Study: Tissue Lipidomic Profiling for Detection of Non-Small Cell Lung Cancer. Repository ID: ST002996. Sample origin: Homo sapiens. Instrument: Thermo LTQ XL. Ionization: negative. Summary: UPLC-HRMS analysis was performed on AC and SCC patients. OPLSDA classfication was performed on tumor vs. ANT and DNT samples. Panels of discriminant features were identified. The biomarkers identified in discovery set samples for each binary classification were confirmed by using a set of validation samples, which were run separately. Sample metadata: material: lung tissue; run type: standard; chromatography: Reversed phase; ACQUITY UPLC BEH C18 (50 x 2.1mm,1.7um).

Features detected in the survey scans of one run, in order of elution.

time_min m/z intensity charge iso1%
5.89 298.0040 2.8e4 - -
5.89 165.0298 2.7e4 - -
5.89 225.7957 2.1e4 - -
5.91 143.0352 3.8e4 - -
5.91 200.0461 2.9e4 - -
5.91 112.9897 2.8e4 - -
5.91 507.1125 2.2e4 - -
5.91 130.9914 1.8e4 - -
5.93 326.8659 3.1e4 - -
5.93 142.0499 2.4e4 - -
5.93 205.0251 2.3e4 - -
5.93 248.9550 2.2e4 - -
5.93 381.0882 2.2e4 - -
5.93 206.0466 1.8e4 - -
5.95 173.0350 3.5e4 - -
5.95 924.9816 2.3e4 - -
5.95 215.0571 2.3e4 - -
5.97 159.0556 4.6e4 - -
5.97 187.8882 3.3e4 - -
5.97 199.8494 2.7e4 - -
5.97 221.0465 2.5e4 - -
5.97 298.9574 2.3e4 - -
5.99 143.0352 4.8e4 - -
5.99 119.0338 3.7e4 - -
5.99 352.9538 3.5e4 - -
5.99 226.0368 2.4e4 - -
5.99 327.0713 2.3e4 - -
5.99 724.9112 2.1e4 - -
5.99 181.0044 1.9e4 - -
6.01 212.9106 3.5e4 - -
6.01 581.0513 3.3e4 - -
6.01 189.0412 3.1e4 - -
6.01 285.9674 3.1e4 - -
6.01 221.0822 2.7e4 - -
6.03 236.1054 3.7e4 - -
6.03 205.9185 2.9e4 - -
6.03 191.0457 2.9e4 - -
6.03 170.0464 2.2e4 - -
6.03 331.0668 2.1e4 - -
6.03 248.9731 2.0e4 - -
